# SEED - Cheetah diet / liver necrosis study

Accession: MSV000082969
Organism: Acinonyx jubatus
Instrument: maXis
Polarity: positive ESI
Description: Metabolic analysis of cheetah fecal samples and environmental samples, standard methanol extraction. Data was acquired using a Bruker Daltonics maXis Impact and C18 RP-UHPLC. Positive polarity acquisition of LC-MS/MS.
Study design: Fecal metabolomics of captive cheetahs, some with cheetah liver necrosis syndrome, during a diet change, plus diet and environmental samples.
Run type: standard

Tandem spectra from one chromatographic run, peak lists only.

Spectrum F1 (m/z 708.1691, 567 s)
223.064 = 4 | 224.064 = 4 | 225.057 = 2 | 283.049 = 2 | 285.009 = 3 | 299.078 = 2 | 300.063 = 3 | 301.058 = 3 | 343.014 = 2 | 355.070 = 6 | 356.075 = 6 | 357.067 = 10 | 358.067 = 8 | 359.068 = 3 | 360.029 = 2 | 361.027 = 4 | 362.027 = 2 | 373.101 = 2 | 430.089 = 2 | 431.086 = 3 | 705.496 = 2 | 708.169 = 100

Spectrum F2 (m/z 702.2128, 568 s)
149.045 = 10 | 223.064 = 50 | 224.063 = 10 | 225.041 = 19 | 267.002 = 15 | 281.051 = 28 | 282.050 = 8 | 285.011 = 35 | 297.084 = 11 | 299.063 = 42 | 301.060 = 8 | 341.019 = 23 | 342.018 = 11 | 355.070 = 100 | 356.071 = 28 | 357.068 = 20 | 359.028 = 41 | 360.029 = 13 | 371.103 = 28 | 372.098 = 11 | 429.087 = 22 | 430.089 = 13

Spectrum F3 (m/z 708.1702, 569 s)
73.048 = 3 | 223.061 = 5 | 286.011 = 3 | 287.008 = 4 | 297.078 = 3 | 299.065 = 5 | 300.063 = 4 | 301.059 = 5 | 337.104 = 3 | 355.069 = 5 | 356.073 = 8 | 357.068 = 15 | 358.069 = 7 | 361.023 = 6 | 362.029 = 3 | 373.100 = 3 | 393.299 = 7 | 431.078 = 4 | 432.093 = 4 | 706.484 = 3 | 706.560 = 3 | 708.169 = 100

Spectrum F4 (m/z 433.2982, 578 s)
164.986 = 50 | 179.001 = 100 | 180.002 = 18 | 180.979 = 39 | 194.997 = 80 | 195.997 = 14 | 196.977 = 22 | 197.011 = 69 | 198.012 = 13 | 198.992 = 28 | 210.991 = 26 | 213.006 = 64 | 214.986 = 38 | 229.001 = 72 | 230.003 = 15 | 231.005 = 13 | 247.014 = 17 | 249.079 = 14 | 267.089 = 19 | 281.103 = 12 | 393.294 = 13 | 433.298 = 26

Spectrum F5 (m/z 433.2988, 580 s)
164.985 = 57 | 165.985 = 12 | 179.002 = 100 | 180.002 = 24 | 180.983 = 47 | 194.996 = 86 | 195.996 = 13 | 196.976 = 27 | 197.011 = 66 | 198.013 = 14 | 198.992 = 44 | 210.991 = 34 | 213.007 = 65 | 214.009 = 13 | 214.985 = 39 | 229.001 = 76 | 230.001 = 19 | 247.012 = 17 | 249.081 = 15 | 267.088 = 15 | 283.087 = 14 | 433.297 = 27

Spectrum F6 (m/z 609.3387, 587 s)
185.112 = 6 | 283.262 = 16 | 371.097 = 7 | 499.277 = 6 | 606.430 = 12 | 607.340 = 10 | 607.413 = 8 | 607.529 = 12 | 609.342 = 100

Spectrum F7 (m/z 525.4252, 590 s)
121.013 = 6 | 271.124 = 6 | 393.297 = 5 | 395.851 = 6 | 507.417 = 50 | 508.418 = 24 | 509.400 = 26 | 510.401 = 8 | 522.508 = 12 | 522.598 = 49 | 523.318 = 4 | 523.420 = 6 | 523.460 = 6 | 523.507 = 5 | 523.598 = 31 | 525.424 = 100

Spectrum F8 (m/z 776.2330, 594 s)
149.045 = 7 | 167.057 = 8 | 223.064 = 27 | 225.045 = 8 | 267.000 = 7 | 281.053 = 17 | 285.011 = 17 | 297.083 = 7 | 299.062 = 36 | 300.063 = 9 | 341.017 = 17 | 355.071 = 100 | 356.070 = 32 | 357.069 = 21 | 359.027 = 27 | 360.029 = 11 | 371.100 = 28 | 372.102 = 10 | 429.089 = 23 | 430.091 = 10 | 431.088 = 9 | 445.118 = 8

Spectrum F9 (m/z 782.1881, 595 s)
223.064 = 9 | 281.056 = 3 | 283.050 = 3 | 287.007 = 4 | 299.065 = 8 | 300.062 = 6 | 301.060 = 8 | 355.070 = 10 | 356.071 = 13 | 357.069 = 23 | 358.069 = 10 | 359.068 = 3 | 360.031 = 5 | 361.029 = 6 | 362.026 = 3 | 371.102 = 5 | 372.101 = 4 | 373.101 = 6 | 374.098 = 3 | 431.083 = 3 | 432.087 = 5 | 782.188 = 100

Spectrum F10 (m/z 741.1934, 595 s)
147.066 = 22 | 149.046 = 37 | 167.056 = 27 | 221.084 = 22 | 225.043 = 28 | 239.095 = 27 | 281.051 = 65 | 282.052 = 15 | 285.009 = 11 | 299.062 = 100 | 300.064 = 31 | 301.060 = 22 | 341.017 = 29 | 342.017 = 12 | 344.978 = 19 | 355.070 = 30 | 356.070 = 11 | 359.029 = 54 | 360.029 = 14 | 361.028 = 13 | 415.037 = 41 | 429.087 = 19

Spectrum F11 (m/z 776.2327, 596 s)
149.046 = 8 | 167.056 = 7 | 223.064 = 34 | 224.064 = 6 | 225.044 = 9 | 266.999 = 11 | 281.052 = 22 | 285.009 = 21 | 297.083 = 7 | 299.062 = 37 | 300.063 = 10 | 341.019 = 18 | 355.070 = 100 | 356.071 = 34 | 357.069 = 20 | 359.028 = 33 | 360.030 = 10 | 371.102 = 23 | 372.103 = 10 | 373.092 = 9 | 429.088 = 23 | 445.121 = 7

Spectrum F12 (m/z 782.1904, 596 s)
223.065 = 7 | 224.065 = 8 | 282.050 = 7 | 287.009 = 7 | 299.063 = 8 | 300.068 = 5 | 301.063 = 7 | 341.022 = 4 | 355.069 = 13 | 356.069 = 15 | 357.069 = 28 | 358.064 = 11 | 359.066 = 7 | 360.037 = 7 | 361.028 = 10 | 362.028 = 5 | 372.098 = 6 | 373.099 = 8 | 374.102 = 5 | 431.090 = 7 | 432.088 = 5 | 782.189 = 100

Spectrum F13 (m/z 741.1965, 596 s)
73.048 = 13 | 147.066 = 24 | 149.046 = 52 | 167.057 = 22 | 221.085 = 18 | 225.044 = 13 | 226.044 = 14 | 239.095 = 49 | 281.050 = 54 | 282.057 = 22 | 285.011 = 19 | 299.061 = 100 | 300.062 = 27 | 301.056 = 17 | 333.205 = 15 | 341.017 = 34 | 355.069 = 23 | 356.074 = 14 | 359.029 = 60 | 360.034 = 15 | 415.038 = 29 | 416.037 = 14

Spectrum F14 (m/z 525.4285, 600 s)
271.133 = 17 | 393.296 = 9 | 439.318 = 9 | 494.270 = 8 | 507.348 = 5 | 507.417 = 61 | 508.419 = 25 | 509.410 = 19 | 510.398 = 14 | 522.506 = 11 | 522.593 = 54 | 523.362 = 7 | 523.607 = 13 | 525.427 = 100

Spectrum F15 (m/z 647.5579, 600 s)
150.999 = 5 | 263.163 = 6 | 339.231 = 8 | 536.321 = 6 | 631.433 = 6 | 644.512 = 7 | 645.428 = 8 | 645.472 = 16 | 647.560 = 100

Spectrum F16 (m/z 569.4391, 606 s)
114.090 = 7 | 282.281 = 8 | 283.288 = 9 | 284.293 = 5 | 310.311 = 12 | 311.315 = 15 | 339.226 = 5 | 566.596 = 7 | 567.389 = 5 | 567.466 = 5 | 567.634 = 6 | 569.440 = 100

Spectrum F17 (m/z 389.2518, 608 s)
129.058 = 7 | 387.236 = 9 | 387.276 = 7 | 389.250 = 100

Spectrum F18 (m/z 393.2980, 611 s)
149.022 = 3 | 227.041 = 2 | 281.172 = 7 | 312.328 = 4 | 391.210 = 5 | 391.260 = 3 | 393.297 = 100

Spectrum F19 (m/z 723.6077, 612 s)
720.488 = 5 | 721.490 = 7 | 721.593 = 5 | 723.614 = 100

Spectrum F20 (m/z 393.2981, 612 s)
149.022 = 4 | 174.994 = 3 | 279.212 = 5 | 281.171 = 10 | 391.209 = 8 | 391.258 = 4 | 393.297 = 100

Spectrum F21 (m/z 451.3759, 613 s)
114.093 = 100 | 115.094 = 11 | 166.124 = 11 | 184.133 = 8 | 185.115 = 10 | 270.318 = 8 | 393.300 = 12 | 394.301 = 5 | 435.213 = 7 | 448.295 = 13 | 449.187 = 5 | 449.365 = 5 | 449.396 = 7 | 451.374 = 31

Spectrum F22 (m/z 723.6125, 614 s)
127.113 = 4 | 393.292 = 6 | 686.439 = 4 | 721.476 = 6 | 721.579 = 5 | 723.609 = 100

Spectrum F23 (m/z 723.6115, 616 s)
393.296 = 8 | 685.430 = 5 | 721.565 = 5 | 721.652 = 5 | 723.611 = 100

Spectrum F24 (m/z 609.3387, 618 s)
255.232 = 5 | 267.004 = 5 | 282.272 = 8 | 283.264 = 10 | 298.310 = 4 | 308.295 = 6 | 355.072 = 6 | 393.303 = 5 | 592.599 = 12 | 593.606 = 9 | 606.482 = 5 | 607.343 = 4 | 607.410 = 10 | 607.491 = 10 | 609.340 = 100

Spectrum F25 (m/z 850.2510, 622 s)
223.064 = 24 | 224.066 = 6 | 225.045 = 7 | 266.999 = 6 | 281.051 = 14 | 285.009 = 16 | 297.082 = 9 | 299.062 = 29 | 300.063 = 7 | 341.017 = 14 | 355.070 = 100 | 356.070 = 36 | 357.068 = 19 | 359.028 = 27 | 360.030 = 10 | 371.101 = 40 | 372.103 = 15 | 373.098 = 9 | 429.089 = 27 | 430.089 = 11 | 431.086 = 6 | 445.120 = 13

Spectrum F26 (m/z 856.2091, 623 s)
223.064 = 17 | 281.052 = 12 | 285.008 = 14 | 299.063 = 25 | 300.063 = 9 | 301.060 = 18 | 343.017 = 14 | 355.070 = 62 | 356.071 = 41 | 357.068 = 70 | 358.069 = 32 | 359.027 = 15 | 360.033 = 12 | 361.028 = 18 | 371.100 = 17 | 372.103 = 15 | 373.099 = 19 | 429.092 = 9 | 430.090 = 12 | 431.085 = 23 | 432.086 = 14 | 856.206 = 100

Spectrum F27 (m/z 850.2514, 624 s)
223.064 = 21 | 225.046 = 6 | 267.000 = 7 | 281.052 = 16 | 285.010 = 15 | 297.084 = 6 | 299.062 = 29 | 300.062 = 7 | 341.019 = 14 | 342.014 = 5 | 355.070 = 100 | 356.072 = 37 | 357.070 = 18 | 359.029 = 27 | 360.031 = 9 | 361.026 = 6 | 371.101 = 35 | 372.101 = 11 | 373.097 = 7 | 429.089 = 22 | 430.089 = 12 | 445.120 = 10

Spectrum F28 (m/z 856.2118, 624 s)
223.065 = 23 | 283.049 = 22 | 287.011 = 16 | 299.061 = 39 | 300.062 = 24 | 301.061 = 15 | 341.021 = 14 | 342.017 = 16 | 343.012 = 19 | 355.069 = 63 | 356.068 = 49 | 357.067 = 78 | 358.068 = 29 | 359.070 = 18 | 360.032 = 15 | 371.099 = 29 | 372.103 = 20 | 373.096 = 26 | 430.089 = 16 | 431.093 = 15 | 447.123 = 14 | 856.205 = 100

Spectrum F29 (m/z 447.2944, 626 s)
114.093 = 23 | 123.043 = 5 | 185.114 = 5 | 427.376 = 5 | 444.338 = 12 | 444.456 = 21 | 445.276 = 26 | 445.459 = 16 | 447.292 = 100

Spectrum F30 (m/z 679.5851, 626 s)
393.299 = 5 | 495.264 = 5 | 660.477 = 6 | 677.469 = 16 | 677.566 = 7 | 679.583 = 100

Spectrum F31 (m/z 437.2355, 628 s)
280.131 = 4 | 393.303 = 5 | 394.301 = 9 | 435.220 = 14 | 437.237 = 100

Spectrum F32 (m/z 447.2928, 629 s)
86.062 = 8 | 114.092 = 38 | 115.075 = 4 | 444.339 = 7 | 444.455 = 17 | 445.276 = 21 | 445.458 = 9 | 447.293 = 100

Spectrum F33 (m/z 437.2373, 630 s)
135.116 = 5 | 163.159 = 5 | 192.065 = 6 | 393.296 = 16 | 434.296 = 5 | 435.229 = 6 | 437.235 = 100

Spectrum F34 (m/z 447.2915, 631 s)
114.092 = 25 | 393.296 = 6 | 426.379 = 6 | 444.329 = 8 | 444.451 = 28 | 445.231 = 5 | 445.282 = 22 | 445.452 = 15 | 447.292 = 100

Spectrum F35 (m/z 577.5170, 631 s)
121.062 = 5 | 126.093 = 6 | 222.044 = 6 | 282.279 = 6 | 327.340 = 6 | 574.502 = 5 | 575.414 = 23 | 575.508 = 15 | 577.516 = 100

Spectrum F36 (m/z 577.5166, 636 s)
575.407 = 25 | 575.485 = 7 | 575.515 = 8 | 577.515 = 100

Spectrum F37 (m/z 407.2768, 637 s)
109.099 = 5 | 281.171 = 32 | 282.178 = 7 | 295.147 = 13 | 405.174 = 13 | 405.251 = 10 | 407.276 = 100

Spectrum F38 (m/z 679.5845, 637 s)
312.296 = 1 | 393.302 = 3 | 676.511 = 2 | 677.472 = 3 | 679.584 = 100

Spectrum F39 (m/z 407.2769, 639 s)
185.116 = 6 | 281.173 = 29 | 282.174 = 7 | 295.154 = 6 | 391.191 = 5 | 405.168 = 11 | 405.249 = 6 | 407.277 = 100

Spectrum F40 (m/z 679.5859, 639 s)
393.303 = 2 | 677.432 = 1 | 677.490 = 3 | 679.584 = 100

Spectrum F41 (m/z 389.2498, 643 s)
281.168 = 6 | 387.236 = 15 | 387.269 = 11 | 389.250 = 100

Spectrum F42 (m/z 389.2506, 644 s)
281.172 = 7 | 387.237 = 23 | 387.276 = 10 | 389.252 = 100

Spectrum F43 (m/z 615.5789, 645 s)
185.117 = 4 | 393.302 = 14 | 488.342 = 4 | 612.530 = 6 | 613.337 = 26 | 613.422 = 8 | 613.490 = 6 | 615.576 = 100

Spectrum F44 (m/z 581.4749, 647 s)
282.276 = 7 | 283.262 = 7 | 578.419 = 5 | 578.581 = 7 | 578.663 = 8 | 579.352 = 11 | 579.493 = 14 | 581.475 = 100

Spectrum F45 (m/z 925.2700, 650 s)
221.084 = 5 | 223.064 = 16 | 281.051 = 11 | 285.010 = 12 | 297.080 = 7 | 299.061 = 20 | 300.061 = 6 | 341.018 = 13 | 355.071 = 100 | 356.071 = 33 | 357.069 = 17 | 359.029 = 22 | 360.032 = 8 | 371.102 = 50 | 372.102 = 19 | 373.102 = 11 | 429.088 = 33 | 430.089 = 14 | 431.086 = 12 | 445.122 = 17 | 446.119 = 6 | 447.117 = 7

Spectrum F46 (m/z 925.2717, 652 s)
223.064 = 19 | 225.044 = 7 | 266.997 = 8 | 281.051 = 14 | 285.010 = 11 | 297.083 = 8 | 299.060 = 21 | 341.019 = 14 | 355.070 = 100 | 356.070 = 37 | 357.068 = 24 | 358.068 = 7 | 359.029 = 33 | 360.031 = 11 | 371.099 = 41 | 372.103 = 18 | 373.098 = 12 | 429.088 = 38 | 430.088 = 20 | 431.084 = 9 | 445.119 = 18 | 446.121 = 9

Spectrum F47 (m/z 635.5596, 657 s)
283.265 = 7 | 393.294 = 11 | 632.560 = 10 | 633.159 = 4 | 633.455 = 12 | 633.511 = 7 | 635.559 = 100

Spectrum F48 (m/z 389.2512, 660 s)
387.199 = 5 | 387.237 = 18 | 389.251 = 100

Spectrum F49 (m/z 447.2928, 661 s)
114.093 = 4 | 393.302 = 4 | 444.343 = 8 | 444.455 = 13 | 445.276 = 23 | 445.459 = 7 | 447.294 = 100

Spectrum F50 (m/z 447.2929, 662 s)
400.384 = 8 | 444.348 = 4 | 444.454 = 9 | 445.271 = 16 | 445.331 = 6 | 445.456 = 8 | 447.293 = 100

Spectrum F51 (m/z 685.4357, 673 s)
685.171 = 1 | 685.242 = 1 | 685.437 = 100

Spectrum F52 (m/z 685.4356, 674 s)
553.337 = 1 | 685.435 = 100

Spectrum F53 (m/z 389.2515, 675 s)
387.238 = 13 | 387.272 = 8 | 389.250 = 100

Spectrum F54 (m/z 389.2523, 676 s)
387.237 = 13 | 389.250 = 100

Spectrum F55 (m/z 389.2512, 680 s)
387.236 = 17 | 387.265 = 14 | 389.250 = 100

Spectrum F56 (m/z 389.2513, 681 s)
387.197 = 4 | 387.232 = 15 | 387.270 = 10 | 389.251 = 100

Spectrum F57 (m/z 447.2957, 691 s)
114.093 = 4 | 444.341 = 5 | 444.455 = 12 | 445.275 = 15 | 445.313 = 13 | 445.463 = 6 | 447.294 = 100

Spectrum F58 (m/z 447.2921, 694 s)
158.961 = 5 | 162.997 = 4 | 444.456 = 13 | 445.277 = 24 | 445.316 = 15 | 445.460 = 15 | 447.294 = 100

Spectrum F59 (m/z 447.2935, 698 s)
135.004 = 3 | 303.156 = 4 | 444.464 = 21 | 445.278 = 15 | 445.462 = 7 | 447.294 = 100

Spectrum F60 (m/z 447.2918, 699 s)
90.975 = 5 | 444.337 = 5 | 444.451 = 12 | 445.276 = 27 | 445.454 = 8 | 447.293 = 100
